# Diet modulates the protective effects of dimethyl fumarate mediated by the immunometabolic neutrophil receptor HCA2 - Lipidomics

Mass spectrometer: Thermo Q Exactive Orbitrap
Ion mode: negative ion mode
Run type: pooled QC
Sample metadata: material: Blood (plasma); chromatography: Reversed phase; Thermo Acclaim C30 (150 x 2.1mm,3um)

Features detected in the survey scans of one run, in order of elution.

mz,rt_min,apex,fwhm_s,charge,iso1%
976.589,11.63,6.2e4,11,-,-
780.595,11.63,5.6e4,11,-,-
1508.849,11.63,5.0e4,9,1,91
656.888,11.63,4.9e4,10,-,-
534.927,11.63,3.6e4,8,-,-
1440.862,11.65,3.3e5,17,1,79
878.517,11.65,3.0e5,12,1,50
946.505,11.65,2.5e5,11,1,44
750.547,11.65,2.3e5,16,1,48
1014.492,11.65,2.0e5,8,-,-
1150.470,11.65,7.8e4,10,-,-
936.597,11.65,5.1e4,14,-,-
1044.579,11.65,4.4e4,9,-,-
311.169,11.65,4.3e4,16,-,-
818.537,11.65,4.1e4,8,-,-
1016.502,11.65,4.1e4,10,-,-
814.599,11.69,1.2e5,18,1,45
1230.495,11.69,7.6e4,35,-,-
906.626,11.73,3.5e5,16,1,56
1220.548,11.73,3.3e5,18,1,61
870.581,11.73,2.7e5,15,1,54
1288.535,11.73,2.2e5,18,1,55
1734.192,11.73,1.8e5,14,1,95
1006.555,11.73,1.7e5,17,1,52
1666.205,11.73,1.7e5,14,1,113
1802.180,11.73,1.6e5,14,1,103
1094.520,11.73,1.5e5,32,1,46
889.589,11.73,1.4e5,16,1,53
913.585,11.73,1.3e5,10,-,-
1870.168,11.73,1.2e5,14,1,113
1162.508,11.73,1.1e5,30,1,60
1356.523,11.73,1.1e5,23,1,72
1938.154,11.73,1.1e5,14,1,90
1920.184,11.73,9.4e4,10,1,103
1030.601,11.73,8.8e4,18,1,77
1166.577,11.73,8.4e4,17,-,-
1424.512,11.73,7.2e4,23,1,64
934.619,11.73,6.6e4,13,-,-
760.551,11.73,6.5e4,23,-,-
1234.566,11.73,6.5e4,9,-,-
2007.147,11.73,6.4e4,17,1,181
1298.483,11.73,6.4e4,26,-,-
2075.129,11.73,5.2e4,11,1,141
1760.207,11.75,3.7e5,13,1,113
1896.181,11.75,2.6e5,13,1,103
788.584,11.75,2.2e5,17,1,46
894.625,11.75,2.1e5,15,1,60
938.568,11.75,2.0e5,15,1,55
1472.887,11.75,1.9e5,15,1,74
1964.168,11.75,1.8e5,13,1,87
1716.223,11.75,1.8e5,12,1,104
1642.203,11.75,1.8e5,15,1,121
1778.177,11.75,1.8e5,15,1,88
1710.190,11.75,1.7e5,15,1,115
1846.166,11.75,1.6e5,15,1,83
1074.541,11.75,1.5e5,15,1,51
1852.197,11.75,1.5e5,10,1,106
1784.208,11.75,1.5e5,10,1,105
1142.525,11.75,1.2e5,17,1,45
897.600,11.75,1.2e5,15,-,-
2032.152,11.75,1.2e5,13,1,114
962.612,11.75,1.1e5,17,1,59
1077.563,11.75,1.0e5,24,1,75
1914.152,11.75,1.0e5,17,1,90
1098.588,11.75,9.8e4,18,1,62
1146.548,11.75,8.9e4,22,1,60
1982.139,11.75,8.3e4,18,1,88
1988.170,11.75,8.1e4,10,1,81
965.588,11.75,7.5e4,15,-,-
1033.576,11.75,7.1e4,15,-,-
1819.166,11.75,6.9e4,10,-,-
1214.535,11.75,6.7e4,21,-,-
1955.145,11.75,6.6e4,14,-,-
2050.127,11.75,6.5e4,14,1,70
1210.507,11.75,6.3e4,18,1,69
1101.562,11.75,6.2e4,22,-,-
1998.123,11.75,5.6e4,14,1,81
1169.548,11.75,5.3e4,12,-,-
1158.535,11.75,5.3e4,25,-,-
1282.526,11.75,4.8e4,29,-,-
2022.133,11.75,4.8e4,17,1,107
1974.115,11.75,4.4e4,14,-,-
846.581,11.81,3.3e5,19,-,-
1828.192,11.81,3.2e5,13,1,106
1736.203,11.81,3.1e5,14,1,96
842.535,11.81,2.5e5,12,1,57
870.623,11.81,2.4e5,33,1,51
982.556,11.81,2.2e5,24,-,-
758.573,11.81,2.0e5,20,1,42
886.582,11.81,1.9e5,22,1,57
938.614,11.81,1.4e5,21,1,56
873.603,11.81,1.3e5,21,1,49
1002.540,11.81,1.3e5,19,1,56
954.570,11.81,1.3e5,23,1,63
984.560,11.81,1.1e5,25,1,35
1022.557,11.81,1.1e5,22,1,45
916.569,11.81,1.1e5,19,1,47
1006.602,11.81,9.8e4,27,1,58
1052.547,11.81,9.7e4,42,1,41
1009.577,11.81,9.1e4,24,1,87
1145.551,11.81,7.4e4,29,-,-
2100.141,11.81,7.2e4,14,1,127
1090.547,11.81,6.9e4,22,-,-
1190.533,11.81,6.4e4,23,-,-
2168.126,11.81,6.3e4,14,1,102
2144.127,11.81,6.2e4,20,1,110
1887.151,11.81,5.9e4,12,-,-
849.584,11.81,5.5e4,25,-,-
1862.146,11.81,5.4e4,14,1,149
1931.135,11.81,5.3e4,17,1,82
1231.498,11.81,5.2e4,25,-,-
970.590,11.81,5.2e4,15,-,-
2118.118,11.81,5.0e4,10,-,-
1794.164,11.81,5.0e4,18,-,-
2066.101,11.81,4.9e4,19,1,107
2237.113,11.81,4.9e4,15,-,-
1258.519,11.81,4.2e4,27,-,-
932.607,11.81,4.1e4,14,-,-
1264.536,11.86,2.8e5,29,1,53
914.568,11.86,2.1e5,22,-,-
1070.529,11.86,1.7e5,19,1,49
841.650,11.86,1.4e5,15,1,50
1138.517,11.86,1.3e5,24,1,70
1118.532,11.86,1.3e5,31,-,-
438.099,11.86,1.2e5,17,-,-
910.523,11.86,1.2e5,15,1,56
1074.592,11.86,1.1e5,27,1,48
1206.504,11.86,8.5e4,25,1,79
1120.536,11.86,8.2e4,46,-,-
1122.546,11.86,8.1e4,22,-,-
1142.582,11.86,7.8e4,29,1,67
1274.489,11.86,7.6e4,25,1,76
941.587,11.86,7.5e4,20,-,-
978.509,11.86,6.4e4,14,-,-
1342.477,11.86,4.8e4,23,1,81
1050.544,11.90,1.7e5,27,-,-
852.540,11.90,1.0e5,12,1,58
1256.510,11.90,5.2e4,41,-,-
1212.515,11.90,5.2e4,27,-,-
814.566,11.90,3.8e4,11,-,-
838.600,11.93,3.6e5,17,1,55
1332.524,11.93,2.0e5,29,1,53
878.557,11.93,1.9e5,11,1,52
1186.520,11.93,1.2e5,29,1,69
946.545,11.93,1.2e5,11,1,48
1400.512,11.93,1.1e5,29,1,54
1254.507,11.93,8.5e4,29,-,-
1468.502,11.93,6.8e4,31,1,66
1213.538,11.93,6.0e4,29,-,-
853.583,11.93,5.7e4,12,-,-
906.588,11.93,5.7e4,14,-,-
920.528,11.93,5.5e4,12,-,-
1278.560,11.93,5.0e4,24,-,-
1458.472,11.93,4.0e4,20,-,-
835.611,11.93,3.9e4,8,-,-
1160.504,11.93,3.4e4,16,-,-
1326.509,11.93,3.3e4,16,-,-
704.564,11.98,1.3e5,19,1,45
850.647,11.98,7.4e4,11,1,59
1014.531,11.98,6.9e4,14,1,62
1210.568,11.98,6.3e4,29,-,-
1536.491,11.98,4.9e4,23,-,-
1281.526,11.98,4.3e4,26,-,-
1390.482,11.98,4.2e4,23,-,-
1346.547,11.98,4.0e4,23,1,59
974.576,11.98,3.8e4,14,-,-
1392.482,11.98,3.6e4,19,-,-
1410.467,11.98,3.2e4,14,-,-
1322.496,12.01,6.1e4,27,-,-
837.587,12.01,5.4e4,20,-,-
900.558,12.01,4.8e4,12,-,-
894.552,12.01,4.2e4,14,-,-
833.573,12.01,3.1e4,11,-,-
1414.539,12.01,3.1e4,19,-,-
1510.474,12.01,2.9e4,18,-,-
730.580,12.04,2.5e5,20,1,40
1466.880,12.04,2.0e5,14,1,81
908.644,12.04,3.8e4,16,-,-
1534.867,12.04,3.3e4,11,-,-
752.565,12.06,6.9e4,11,1,47
968.547,12.06,3.2e4,13,-,-
936.601,12.09,2.0e5,16,1,55
1004.589,12.09,1.4e5,16,1,48
808.590,12.09,8.1e4,16,1,48
1062.549,12.09,7.1e4,17,1,77
316.949,12.09,3.9e4,52,-,-
815.635,12.09,3.8e4,13,-,-
1604.481,12.09,3.3e4,22,-,-
926.575,12.11,1.2e5,16,1,59
994.561,12.11,9.5e4,18,1,73
1072.578,12.11,8.7e4,16,1,57
859.591,12.11,7.4e4,19,1,41
1140.569,12.11,7.0e4,14,1,52
1130.538,12.11,6.2e4,14,1,72
534.929,12.11,5.8e4,32,-,-
1198.533,12.11,5.6e4,9,1,51
1208.556,12.11,4.9e4,14,1,52
786.617,12.11,3.3e4,10,-,-
780.568,12.11,3.2e4,18,1,65
1276.542,12.11,3.1e4,12,-,-
